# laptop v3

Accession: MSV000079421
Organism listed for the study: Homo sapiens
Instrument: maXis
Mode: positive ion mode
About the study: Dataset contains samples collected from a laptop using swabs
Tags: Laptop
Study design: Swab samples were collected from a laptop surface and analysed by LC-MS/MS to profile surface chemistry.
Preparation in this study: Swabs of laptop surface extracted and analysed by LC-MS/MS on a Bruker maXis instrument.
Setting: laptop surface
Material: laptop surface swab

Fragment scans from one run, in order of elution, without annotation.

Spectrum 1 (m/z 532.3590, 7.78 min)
{"mz_array": [117.0935, 158.9640, 195.0967, 221.1162, 251.1268, 252.1208, 378.1904, 529.3624, 530.4080, 532.3590],
 "intensity_array": [2, 3, 2, 3, 2, 3, 2, 3, 7, 100]}

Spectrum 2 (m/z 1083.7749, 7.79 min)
{"mz_array": [207.0989, 226.9486, 265.9604, 291.1611, 294.9465, 337.1654, 659.4659, 677.4484, 743.4193, 1083.7780],
 "intensity_array": [3, 7, 4, 3, 3, 3, 3, 3, 3, 100]}

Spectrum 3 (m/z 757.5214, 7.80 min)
{"mz_array": [184.0670, 207.0932, 226.9516, 301.2259, 365.1374, 366.1395, 754.5330, 755.5357, 755.9858, 757.5182],
 "intensity_array": [7, 6, 7, 6, 34, 7, 18, 21, 6, 100]}

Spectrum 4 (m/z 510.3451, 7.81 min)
{"mz_array": [223.1365, 319.2226, 417.6953, 467.3459, 468.3469, 486.3302, 507.3527, 508.3586, 508.3878, 510.3442],
 "intensity_array": [3, 3, 3, 15, 4, 4, 6, 4, 5, 100]}

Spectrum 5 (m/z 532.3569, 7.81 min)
{"mz_array": [128.1400, 181.1603, 226.9504, 272.2491, 387.3165, 489.3324, 495.3010, 507.3433, 512.6739, 532.3605],
 "intensity_array": [6, 6, 17, 6, 6, 13, 11, 11, 10, 100]}

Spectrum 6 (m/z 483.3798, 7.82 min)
{"mz_array": [171.0101, 225.1823, 245.1300, 345.2476, 365.0645, 413.2648, 414.2723, 476.2051, 481.3759, 483.3797],
 "intensity_array": [10, 9, 10, 9, 9, 24, 13, 10, 13, 100]}

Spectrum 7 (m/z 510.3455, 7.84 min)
{"mz_array": [113.0808, 127.0372, 129.9846, 179.1373, 321.2439, 467.3489, 468.3472, 507.3595, 508.3742, 510.3430],
 "intensity_array": [16, 15, 15, 14, 16, 29, 28, 34, 15, 100]}

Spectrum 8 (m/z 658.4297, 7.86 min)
{"mz_array": [201.1238, 246.1475, 274.1414, 313.2717, 317.1748, 403.2112, 403.2473, 486.2930, 598.4028, 658.4277],
 "intensity_array": [27, 57, 30, 28, 27, 25, 28, 38, 26, 100]}

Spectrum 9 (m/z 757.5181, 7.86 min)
{"mz_array": [365.1399, 366.1299, 391.2805, 477.3628, 499.3747, 503.2968, 753.5715, 754.6027, 755.5274, 757.5171],
 "intensity_array": [7, 6, 5, 3, 4, 3, 4, 4, 6, 100]}

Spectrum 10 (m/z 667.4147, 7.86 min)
{"mz_array": [353.2350, 354.2242, 409.2532, 415.2120, 599.4280, 600.4319, 601.4331, 621.4161, 664.4785, 665.4908],
 "intensity_array": [11, 10, 12, 8, 100, 37, 9, 31, 14, 55]}

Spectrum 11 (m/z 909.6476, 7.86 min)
{"mz_array": [233.1082, 400.2561, 430.9142, 447.3383, 573.3933, 599.4326, 615.4196, 906.6193, 906.6905, 909.6486],
 "intensity_array": [7, 5, 8, 6, 5, 7, 7, 6, 5, 100]}

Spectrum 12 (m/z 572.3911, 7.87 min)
{"mz_array": [119.0493, 202.1218, 248.1263, 266.1361, 288.1229, 317.1742, 460.2641, 461.2732, 512.3669, 572.3912],
 "intensity_array": [15, 29, 33, 13, 18, 18, 22, 13, 18, 100]}

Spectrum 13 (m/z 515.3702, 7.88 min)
{"mz_array": [60.9816, 110.0667, 145.1064, 147.9178, 222.8102, 233.1153, 234.1188, 261.1440, 389.2755, 515.3696],
 "intensity_array": [10, 9, 9, 10, 9, 100, 31, 38, 10, 36]}

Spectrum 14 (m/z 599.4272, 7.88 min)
{"mz_array": [158.9662, 181.0505, 226.9504, 315.1671, 317.1724, 333.1651, 345.2036, 597.4026, 597.4344, 599.4261],
 "intensity_array": [28, 18, 24, 20, 29, 24, 54, 27, 41, 100]}

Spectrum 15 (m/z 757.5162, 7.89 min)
{"mz_array": [163.1198, 233.0834, 365.1327, 691.4693, 697.4747, 721.0120, 754.6103, 755.5001, 755.5541, 757.5155],
 "intensity_array": [4, 6, 8, 4, 4, 4, 4, 8, 6, 100]}

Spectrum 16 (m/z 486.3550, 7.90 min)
{"mz_array": [101.0324, 233.1107, 262.1037, 295.2258, 374.2284, 374.2675, 407.0988, 483.3825, 484.3805, 486.3517],
 "intensity_array": [12, 14, 20, 13, 48, 23, 12, 24, 32, 100]}

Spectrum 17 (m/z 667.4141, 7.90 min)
{"mz_array": [261.1078, 354.2450, 531.3917, 599.4271, 600.4282, 601.4297, 621.4037, 663.4934, 664.4683, 665.4829],
 "intensity_array": [17, 13, 17, 100, 43, 14, 17, 16, 18, 57]}

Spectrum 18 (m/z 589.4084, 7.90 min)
{"mz_array": [233.1137, 263.1241, 307.1877, 333.1686, 335.1832, 585.5931, 587.3874, 587.4374, 587.5245, 589.4034],
 "intensity_array": [13, 7, 7, 26, 10, 6, 14, 7, 8, 100]}

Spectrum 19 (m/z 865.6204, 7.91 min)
{"mz_array": [158.9661, 166.0971, 375.2137, 401.2262, 581.4236, 645.4489, 861.6336, 862.6047, 863.1035, 865.6198],
 "intensity_array": [6, 7, 6, 7, 6, 8, 6, 8, 10, 100]}

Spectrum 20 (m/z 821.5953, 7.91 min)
{"mz_array": [293.1385, 375.7879, 563.3835, 604.4520, 732.4677, 801.5302, 817.5461, 818.5452, 819.5573, 821.5938],
 "intensity_array": [4, 3, 5, 3, 3, 4, 6, 5, 5, 100]}

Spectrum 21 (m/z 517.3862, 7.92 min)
{"mz_array": [109.0649, 165.1581, 207.1015, 233.1164, 234.1183, 261.1467, 261.1926, 262.1501, 515.3657, 517.3858],
 "intensity_array": [7, 3, 3, 16, 3, 100, 4, 23, 5, 33]}

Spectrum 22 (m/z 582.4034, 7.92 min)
{"mz_array": [226.9534, 233.1175, 239.9614, 445.3036, 515.3718, 517.3887, 578.1731, 579.4103, 580.3741, 582.4036],
 "intensity_array": [2, 2, 1, 2, 2, 3, 1, 1, 2, 100]}

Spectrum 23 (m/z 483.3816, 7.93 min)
{"mz_array": [165.0840, 171.0960, 208.1157, 261.1884, 278.1938, 330.2486, 374.2257, 480.3645, 481.3807, 483.3795],
 "intensity_array": [4, 5, 5, 4, 7, 5, 4, 7, 6, 100]}

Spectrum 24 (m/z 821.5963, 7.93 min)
{"mz_array": [158.9713, 194.8150, 206.1610, 335.1932, 465.2941, 477.3320, 517.3734, 819.5461, 819.5892, 821.5931],
 "intensity_array": [6, 7, 6, 6, 6, 8, 7, 11, 8, 100]}

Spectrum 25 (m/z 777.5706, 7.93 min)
{"mz_array": [261.1418, 403.2327, 521.3417, 773.5389, 774.5212, 775.1371, 775.5435, 775.6336, 776.0190, 777.5689],
 "intensity_array": [3, 4, 3, 4, 3, 3, 7, 4, 4, 100]}

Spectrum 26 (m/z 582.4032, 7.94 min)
{"mz_array": [226.9439, 261.1503, 317.1887, 517.3875, 548.2974, 561.0829, 574.6639, 579.4144, 580.4233, 582.4031],
 "intensity_array": [1, 1, 1, 2, 1, 1, 1, 1, 1, 100]}

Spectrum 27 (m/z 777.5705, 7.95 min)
{"mz_array": [158.9688, 518.2687, 664.4824, 773.5293, 773.6004, 774.0479, 775.5418, 775.6139, 776.0272, 777.5672],
 "intensity_array": [4, 4, 5, 6, 5, 4, 10, 5, 5, 100]}

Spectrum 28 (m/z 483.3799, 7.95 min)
{"mz_array": [161.1273, 277.1699, 277.1996, 341.3660, 402.2111, 462.7068, 469.3434, 480.3802, 481.3677, 483.3777],
 "intensity_array": [9, 9, 10, 10, 10, 13, 9, 9, 18, 100]}

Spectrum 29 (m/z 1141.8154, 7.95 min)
{"mz_array": [67.9828, 226.9494, 265.9654, 344.8579, 362.9263, 459.2272, 589.4120, 1137.7007, 1139.8278, 1141.8134],
 "intensity_array": [4, 4, 5, 6, 4, 4, 5, 4, 4, 100]}

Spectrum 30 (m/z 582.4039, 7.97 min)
{"mz_array": [516.3601, 580.4271, 580.5361, 582.4036],
 "intensity_array": [1, 1, 1, 100]}

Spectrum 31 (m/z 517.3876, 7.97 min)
{"mz_array": [59.9009, 166.0921, 185.8934, 235.1272, 261.1463, 262.1480, 263.1569, 451.2378, 515.3729, 517.3883],
 "intensity_array": [3, 3, 3, 5, 100, 19, 3, 2, 9, 48]}

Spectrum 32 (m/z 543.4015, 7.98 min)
{"mz_array": [119.0835, 123.0855, 176.1422, 202.1745, 217.1242, 261.1476, 262.1492, 346.0701, 541.4367, 543.4002],
 "intensity_array": [14, 9, 9, 8, 7, 100, 26, 9, 9, 46]}

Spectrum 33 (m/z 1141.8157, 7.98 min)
{"mz_array": [226.9489, 261.1401, 265.9664, 353.0634, 362.9131, 362.9224, 663.6315, 1138.7976, 1139.7799, 1141.8164],
 "intensity_array": [4, 4, 5, 4, 4, 4, 4, 5, 4, 100]}

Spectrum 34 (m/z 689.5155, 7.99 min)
{"mz_array": [226.9468, 233.0829, 361.2311, 362.2469, 433.2141, 687.3922, 687.4423, 687.4789, 687.5151, 689.5144],
 "intensity_array": [4, 4, 8, 5, 4, 4, 4, 8, 7, 100]}

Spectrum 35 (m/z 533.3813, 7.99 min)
{"mz_array": [50.0088, 121.0967, 227.1105, 249.1109, 251.1183, 279.1598, 485.3622, 530.3813, 531.3467, 533.3800],
 "intensity_array": [9, 8, 8, 12, 8, 8, 11, 9, 9, 100]}

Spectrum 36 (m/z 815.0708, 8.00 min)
{"mz_array": [226.9479, 337.1010, 733.3706, 811.4482, 811.5683, 811.5798, 812.5881, 812.6464, 812.6974, 815.0712],
 "intensity_array": [4, 5, 3, 3, 3, 9, 6, 3, 4, 100]}

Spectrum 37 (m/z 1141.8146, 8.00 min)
{"mz_array": [226.9507, 362.9008, 475.3276, 533.3821, 572.3859, 634.8768, 661.4879, 1139.7485, 1139.7931, 1141.8102],
 "intensity_array": [21, 8, 7, 8, 10, 7, 7, 7, 7, 100]}

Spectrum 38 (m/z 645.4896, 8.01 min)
{"mz_array": [335.2187, 345.2303, 347.2260, 348.2131, 363.2063, 391.2495, 501.3137, 609.0116, 643.4659, 645.4905],
 "intensity_array": [3, 2, 3, 3, 4, 6, 2, 3, 4, 100]}

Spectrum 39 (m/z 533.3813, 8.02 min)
{"mz_array": [249.1139, 261.1461, 274.1517, 386.3341, 387.2233, 431.2551, 531.2537, 531.3701, 531.4112, 533.3798],
 "intensity_array": [8, 6, 6, 6, 6, 6, 8, 8, 11, 100]}

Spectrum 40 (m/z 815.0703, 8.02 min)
{"mz_array": [328.3210, 362.9392, 475.3325, 787.0561, 811.5025, 811.5815, 812.5778, 813.1086, 813.5641, 815.0710],
 "intensity_array": [3, 3, 4, 5, 3, 5, 8, 3, 8, 100]}

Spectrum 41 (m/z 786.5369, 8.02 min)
{"mz_array": [184.1107, 220.1553, 226.9494, 498.8945, 503.2865, 728.4650, 782.5847, 783.5559, 784.5222, 786.5361],
 "intensity_array": [7, 6, 14, 8, 8, 6, 6, 13, 11, 100]}

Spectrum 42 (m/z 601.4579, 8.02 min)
{"mz_array": [226.9514, 337.1058, 345.2036, 346.2058, 349.2046, 533.3730, 534.3797, 585.4385, 599.4299, 601.4620],
 "intensity_array": [3, 3, 14, 5, 3, 4, 3, 3, 3, 100]}

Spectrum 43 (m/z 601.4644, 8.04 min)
{"mz_array": [343.1878, 345.2047, 346.1949, 408.1475, 482.8593, 533.3859, 534.3832, 567.3608, 599.4441, 601.4626],
 "intensity_array": [4, 13, 3, 3, 3, 7, 4, 3, 11, 100]}

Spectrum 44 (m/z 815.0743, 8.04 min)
{"mz_array": [226.9530, 533.3873, 786.5561, 810.1432, 811.5339, 811.5730, 812.0790, 812.5647, 813.5480, 815.0732],
 "intensity_array": [5, 4, 5, 4, 4, 6, 4, 6, 12, 100]}

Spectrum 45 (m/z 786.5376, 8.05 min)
{"mz_array": [226.9535, 362.9175, 430.9110, 551.4034, 581.8899, 782.5419, 783.5511, 784.5480, 784.5901, 786.5405],
 "intensity_array": [10, 10, 6, 6, 6, 7, 8, 14, 8, 100]}

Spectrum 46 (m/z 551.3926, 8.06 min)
{"mz_array": [155.0916, 239.1279, 295.1519, 296.1561, 313.2768, 314.2725, 335.2533, 443.0765, 549.4009, 551.3928],
 "intensity_array": [9, 28, 15, 8, 11, 15, 9, 8, 12, 100]}

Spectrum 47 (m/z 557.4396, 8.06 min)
{"mz_array": [107.0912, 140.0728, 218.9214, 301.1454, 301.1753, 302.1471, 303.1649, 305.2180, 555.4136, 557.4371],
 "intensity_array": [3, 3, 5, 5, 4, 5, 3, 3, 3, 100]}

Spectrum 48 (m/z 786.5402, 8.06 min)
{"mz_array": [184.0724, 226.9520, 242.9353, 365.1419, 447.8906, 654.4688, 783.5302, 784.5618, 784.7951, 786.5394],
 "intensity_array": [6, 13, 6, 6, 7, 8, 13, 9, 9, 100]}

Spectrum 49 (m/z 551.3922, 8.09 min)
{"mz_array": [125.0992, 215.0213, 239.1270, 295.1469, 296.1479, 313.2751, 337.1283, 388.2406, 415.2766, 551.3887],
 "intensity_array": [11, 12, 67, 22, 11, 17, 11, 12, 13, 100]}

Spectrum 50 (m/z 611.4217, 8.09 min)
{"mz_array": [135.0052, 267.1571, 357.2141, 411.3586, 608.4141, 608.4501, 608.7476, 609.0895, 609.4178, 611.4227],
 "intensity_array": [6, 4, 4, 3, 5, 5, 8, 15, 13, 100]}

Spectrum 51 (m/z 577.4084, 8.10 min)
{"mz_array": [109.1069, 239.1254, 240.1246, 319.1869, 550.7073, 556.3495, 574.4065, 575.4241, 575.4982, 577.4080],
 "intensity_array": [19, 30, 30, 30, 15, 15, 28, 30, 15, 100]}

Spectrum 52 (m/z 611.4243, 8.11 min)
{"mz_array": [317.1697, 359.2179, 380.3274, 512.8090, 557.5087, 608.4506, 608.7477, 609.0847, 609.4283, 611.4230],
 "intensity_array": [2, 1, 1, 1, 1, 4, 6, 3, 6, 100]}

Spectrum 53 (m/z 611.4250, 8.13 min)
{"mz_array": [604.5955, 608.3997, 608.4637, 608.7523, 609.0852, 609.4257, 609.7133, 609.7574, 609.9114, 611.4257],
 "intensity_array": [1, 1, 1, 4, 4, 2, 1, 1, 1, 100]}

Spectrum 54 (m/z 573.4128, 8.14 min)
{"mz_array": [233.1127, 315.1614, 316.1690, 317.1728, 318.1751, 319.1886, 503.3657, 571.3935, 571.4487, 573.4092],
 "intensity_array": [5, 7, 5, 100, 17, 9, 4, 5, 4, 20]}

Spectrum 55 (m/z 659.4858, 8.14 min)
{"mz_array": [305.1767, 317.1720, 377.2304, 401.2307, 403.2468, 404.2466, 405.2510, 656.4465, 657.4747, 659.4780],
 "intensity_array": [15, 18, 20, 62, 100, 22, 27, 26, 34, 67]}

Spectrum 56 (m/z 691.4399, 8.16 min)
{"mz_array": [105.0711, 187.0811, 205.0855, 233.0785, 251.0943, 459.2769, 631.4155, 688.5143, 689.4888, 691.4435],
 "intensity_array": [27, 32, 49, 41, 42, 29, 78, 40, 51, 100]}

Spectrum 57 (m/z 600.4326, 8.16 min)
{"mz_array": [173.1527, 226.9503, 315.1566, 317.1719, 318.1772, 345.2009, 347.2012, 535.3937, 597.4272, 600.4404],
 "intensity_array": [42, 18, 12, 39, 19, 100, 13, 14, 13, 28]}

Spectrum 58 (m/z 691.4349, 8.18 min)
{"mz_array": [129.9834, 177.0926, 205.0851, 223.0903, 251.0918, 431.2815, 561.8788, 688.4733, 689.4760, 691.4357],
 "intensity_array": [31, 31, 29, 28, 36, 63, 34, 61, 68, 100]}

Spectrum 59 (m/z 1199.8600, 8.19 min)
{"mz_array": [123.1230, 158.9664, 226.9517, 250.1492, 567.4926, 573.4159, 605.2885, 639.4410, 1197.8252, 1199.8583],
 "intensity_array": [9, 10, 13, 10, 10, 10, 10, 10, 12, 100]}

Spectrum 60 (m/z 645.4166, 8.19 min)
{"mz_array": [318.1780, 343.2253, 361.1989, 362.2039, 611.4233, 611.9271, 612.4263, 612.9321, 642.4584, 643.4545],
 "intensity_array": [11, 10, 11, 10, 100, 50, 19, 15, 12, 50]}

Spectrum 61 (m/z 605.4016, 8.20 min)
{"mz_array": [179.0690, 225.0755, 226.0851, 345.2054, 493.2742, 545.3809, 602.4188, 603.4205, 603.4567, 605.4042],
 "intensity_array": [35, 31, 23, 22, 39, 26, 23, 60, 30, 100]}

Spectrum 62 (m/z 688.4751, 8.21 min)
{"mz_array": [129.9878, 226.9535, 251.0899, 429.2649, 431.2697, 431.3030, 685.4913, 686.4925, 686.7983, 688.4818],
 "intensity_array": [20, 33, 32, 45, 32, 23, 51, 38, 24, 100]}

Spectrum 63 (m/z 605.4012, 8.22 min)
{"mz_array": [133.0637, 161.0592, 179.0679, 207.0648, 225.0746, 347.2215, 537.3934, 545.3771, 603.4398, 605.4006],
 "intensity_array": [46, 53, 31, 35, 52, 25, 26, 37, 70, 100]}

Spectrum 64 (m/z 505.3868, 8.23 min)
{"mz_array": [184.8886, 193.2275, 208.1009, 221.1143, 235.1368, 257.0905, 266.1475, 391.2155, 457.2681, 505.3833],
 "intensity_array": [16, 15, 14, 16, 14, 14, 13, 15, 14, 100]}

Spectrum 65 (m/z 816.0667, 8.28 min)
{"mz_array": [226.9489, 679.4621, 749.4813, 759.5481, 795.0223, 812.5884, 813.5294, 813.5803, 814.0145, 816.0634],
 "intensity_array": [12, 9, 9, 9, 9, 14, 10, 42, 14, 100]}

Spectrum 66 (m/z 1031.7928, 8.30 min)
{"mz_array": [226.9492, 233.1144, 359.2590, 517.3867, 518.3850, 519.3897, 520.4034, 536.3975, 537.3949, 538.3878],
 "intensity_array": [25, 72, 16, 100, 36, 22, 15, 19, 42, 26]}

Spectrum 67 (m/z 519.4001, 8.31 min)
{"mz_array": [152.1069, 217.1088, 233.1147, 234.1151, 235.1297, 236.1365, 476.3351, 481.2607, 517.3820, 517.4348],
 "intensity_array": [7, 7, 100, 12, 76, 17, 7, 7, 12, 7]}

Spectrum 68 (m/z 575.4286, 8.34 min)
{"mz_array": [261.1435, 263.1590, 291.1607, 301.2324, 317.2150, 319.1873, 320.1916, 321.1903, 573.4124, 575.4241],
 "intensity_array": [6, 8, 9, 6, 6, 100, 24, 8, 13, 51]}

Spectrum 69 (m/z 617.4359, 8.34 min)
{"mz_array": [240.9629, 331.1455, 332.1537, 333.1661, 334.1803, 335.2253, 360.1799, 361.1874, 615.4355, 617.4414],
 "intensity_array": [9, 14, 7, 22, 9, 9, 8, 7, 13, 100]}

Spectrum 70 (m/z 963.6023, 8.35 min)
{"mz_array": [226.9539, 537.3994, 617.4385, 683.3713, 684.3633, 959.6832, 960.1665, 960.6592, 961.6829, 963.6016],
 "intensity_array": [48, 21, 24, 41, 21, 26, 26, 25, 24, 100]}

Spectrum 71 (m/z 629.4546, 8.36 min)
{"mz_array": [115.1135, 173.1513, 185.1333, 319.1893, 345.2038, 347.2162, 488.3289, 626.4310, 627.4495, 629.4514],
 "intensity_array": [48, 69, 40, 42, 62, 49, 41, 55, 92, 100]}

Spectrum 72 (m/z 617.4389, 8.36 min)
{"mz_array": [205.0447, 315.1603, 333.1702, 334.1817, 361.2022, 361.2389, 501.3412, 614.4305, 615.4296, 617.4399],
 "intensity_array": [14, 16, 34, 18, 24, 13, 12, 20, 26, 100]}

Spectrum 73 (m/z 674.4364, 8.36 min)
{"mz_array": [265.9632, 401.9362, 640.4445, 640.9497, 641.4476, 641.9454, 671.4406, 671.4985, 671.5109, 672.4702],
 "intensity_array": [12, 12, 100, 73, 39, 14, 19, 12, 15, 13]}

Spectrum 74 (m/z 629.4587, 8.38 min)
{"mz_array": [173.1516, 231.1966, 346.1995, 347.1851, 347.2226, 559.4175, 625.9150, 626.4314, 627.4417, 627.4631],
 "intensity_array": [69, 34, 30, 26, 100, 31, 35, 40, 45, 53]}

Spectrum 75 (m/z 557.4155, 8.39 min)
{"mz_array": [136.1188, 233.1198, 299.1624, 301.1761, 302.1335, 302.1802, 303.1892, 304.1958, 305.1698, 557.4134],
 "intensity_array": [11, 11, 16, 100, 11, 48, 18, 10, 17, 40]}

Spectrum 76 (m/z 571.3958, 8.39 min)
{"mz_array": [291.1570, 315.1583, 317.1716, 319.1914, 411.3596, 415.3185, 416.3278, 457.3257, 457.3836, 571.4008],
 "intensity_array": [15, 26, 100, 34, 22, 46, 49, 23, 15, 56]}

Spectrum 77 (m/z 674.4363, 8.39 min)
{"mz_array": [226.9510, 317.1747, 345.2383, 417.2230, 639.4366, 640.4466, 640.9473, 641.4493, 641.9387, 672.4914],
 "intensity_array": [12, 10, 10, 33, 19, 100, 93, 29, 12, 22]}

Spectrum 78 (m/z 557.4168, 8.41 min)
{"mz_array": [107.0932, 301.1761, 302.1798, 303.1922, 304.1954, 305.1689, 317.0945, 539.4216, 555.4327, 557.4220],
 "intensity_array": [12, 100, 35, 24, 13, 23, 14, 17, 12, 33]}

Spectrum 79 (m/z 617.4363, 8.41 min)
{"mz_array": [161.0970, 161.1298, 317.1673, 333.1719, 335.1762, 335.2435, 345.2033, 614.4397, 615.4551, 617.4378],
 "intensity_array": [12, 15, 12, 29, 13, 12, 21, 13, 18, 100]}

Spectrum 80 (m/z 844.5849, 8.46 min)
{"mz_array": [226.9455, 416.1317, 566.3418, 840.6683, 841.5816, 841.6359, 842.5143, 842.5778, 843.0756, 844.5829],
 "intensity_array": [25, 12, 12, 13, 35, 14, 13, 23, 24, 100]}

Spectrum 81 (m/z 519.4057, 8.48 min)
{"mz_array": [159.1139, 162.9241, 193.1224, 199.9578, 209.1148, 233.2865, 235.1300, 236.1406, 247.0449, 519.4022],
 "intensity_array": [22, 12, 10, 10, 11, 12, 100, 13, 13, 29]}

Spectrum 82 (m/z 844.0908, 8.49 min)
{"mz_array": [226.9517, 469.9260, 840.5665, 840.6498, 841.0861, 841.5521, 841.5635, 841.6062, 842.5797, 844.0900],
 "intensity_array": [16, 12, 10, 9, 10, 9, 13, 11, 18, 100]}

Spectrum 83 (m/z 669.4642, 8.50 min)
{"mz_array": [226.9755, 265.9626, 385.2311, 401.2260, 417.2184, 457.3247, 666.4835, 667.4645, 667.4941, 669.4681],
 "intensity_array": [10, 14, 8, 8, 11, 8, 12, 13, 7, 100]}

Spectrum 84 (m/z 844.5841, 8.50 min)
{"mz_array": [208.1441, 226.9488, 265.9594, 294.9627, 777.5998, 803.7583, 822.6129, 841.5888, 842.5685, 844.5862],
 "intensity_array": [8, 10, 13, 9, 16, 8, 8, 18, 21, 100]}

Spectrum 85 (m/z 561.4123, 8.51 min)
{"mz_array": [149.0226, 265.1462, 275.1291, 277.1331, 447.2671, 490.3901, 547.4542, 559.4006, 559.5231, 561.4095],
 "intensity_array": [9, 8, 13, 11, 9, 8, 9, 13, 11, 100]}

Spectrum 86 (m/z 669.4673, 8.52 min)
{"mz_array": [226.9520, 265.9619, 385.1975, 401.2350, 415.3142, 634.3834, 666.4803, 667.4623, 667.9420, 669.4680],
 "intensity_array": [4, 2, 2, 3, 2, 2, 4, 4, 2, 100]}

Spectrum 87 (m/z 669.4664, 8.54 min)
{"mz_array": [226.9500, 265.9612, 311.2924, 385.2400, 389.2328, 666.4780, 666.7939, 667.4485, 667.5039, 669.4670],
 "intensity_array": [2, 1, 1, 1, 1, 1, 1, 1, 1, 100]}

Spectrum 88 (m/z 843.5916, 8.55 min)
{"mz_array": [226.9539, 265.9615, 559.9011, 774.5679, 776.5827, 839.6451, 840.5535, 841.5880, 841.6567, 843.5936],
 "intensity_array": [8, 8, 6, 7, 7, 10, 7, 13, 9, 100]}

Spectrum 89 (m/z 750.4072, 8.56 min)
{"mz_array": [669.4631, 685.4305, 693.3453, 694.3468, 709.3787, 710.3842, 711.3787, 712.3839, 747.5419, 748.5294],
 "intensity_array": [17, 19, 32, 12, 100, 48, 48, 21, 19, 18]}

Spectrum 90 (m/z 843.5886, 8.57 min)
{"mz_array": [158.9668, 214.1512, 226.9534, 566.8812, 719.5121, 785.4007, 789.0999, 841.5814, 841.5974, 843.5911],
 "intensity_array": [5, 4, 5, 5, 4, 4, 5, 9, 8, 100]}

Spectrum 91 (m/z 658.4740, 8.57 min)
{"mz_array": [173.1530, 214.1587, 231.1948, 243.1829, 401.2285, 402.2310, 607.3998, 655.4467, 656.4723, 658.4737],
 "intensity_array": [35, 20, 26, 17, 100, 28, 17, 32, 37, 45]}

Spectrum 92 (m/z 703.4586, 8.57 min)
{"mz_array": [158.9645, 226.9515, 265.9636, 362.9315, 365.1356, 663.4559, 669.4628, 669.9645, 670.4649, 701.4900],
 "intensity_array": [10, 25, 10, 13, 9, 14, 100, 62, 39, 30]}

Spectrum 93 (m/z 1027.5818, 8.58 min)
{"mz_array": [158.9618, 226.9480, 365.1356, 365.2265, 366.1371, 367.1404, 401.9418, 685.4321, 686.4571, 1023.7317],
 "intensity_array": [4, 8, 100, 5, 22, 6, 5, 15, 5, 5]}

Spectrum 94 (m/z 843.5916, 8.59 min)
{"mz_array": [158.9622, 226.9502, 265.9613, 352.8969, 486.8026, 839.6141, 839.6326, 840.5695, 841.5756, 843.5909],
 "intensity_array": [5, 8, 11, 6, 5, 7, 7, 8, 15, 100]}

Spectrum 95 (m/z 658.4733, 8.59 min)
{"mz_array": [185.1360, 214.1523, 401.2294, 402.2341, 495.2601, 607.3910, 654.9389, 655.4513, 656.4835, 658.4745],
 "intensity_array": [11, 11, 100, 21, 13, 19, 17, 11, 11, 54]}

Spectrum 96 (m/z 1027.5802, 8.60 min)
{"mz_array": [226.9558, 243.1010, 361.2374, 362.2375, 365.1343, 366.1375, 367.1364, 498.8984, 685.4279, 686.4357],
 "intensity_array": [5, 4, 3, 4, 100, 21, 4, 3, 15, 8]}

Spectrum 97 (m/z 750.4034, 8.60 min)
{"mz_array": [685.4387, 686.4361, 693.3477, 695.3508, 696.3438, 709.3774, 710.3819, 711.3788, 712.3788, 748.5096],
 "intensity_array": [15, 10, 25, 12, 11, 100, 41, 54, 24, 17]}

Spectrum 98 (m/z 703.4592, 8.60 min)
{"mz_array": [226.9505, 362.9201, 365.1334, 430.9165, 663.4465, 669.4648, 669.9652, 670.4674, 670.9634, 701.4933],
 "intensity_array": [24, 8, 9, 10, 10, 100, 78, 36, 12, 29]}

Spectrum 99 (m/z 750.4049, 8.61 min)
{"mz_array": [331.1459, 471.1498, 685.4324, 693.3523, 694.3525, 695.3453, 709.3757, 710.3795, 711.3764, 712.3774],
 "intensity_array": [11, 9, 24, 22, 14, 13, 100, 54, 67, 27]}

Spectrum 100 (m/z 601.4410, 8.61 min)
{"mz_array": [158.9663, 227.9560, 315.1546, 317.1721, 318.1713, 320.1860, 345.2083, 410.4706, 599.4290, 601.4387],
 "intensity_array": [22, 9, 9, 100, 34, 8, 8, 7, 8, 31]}
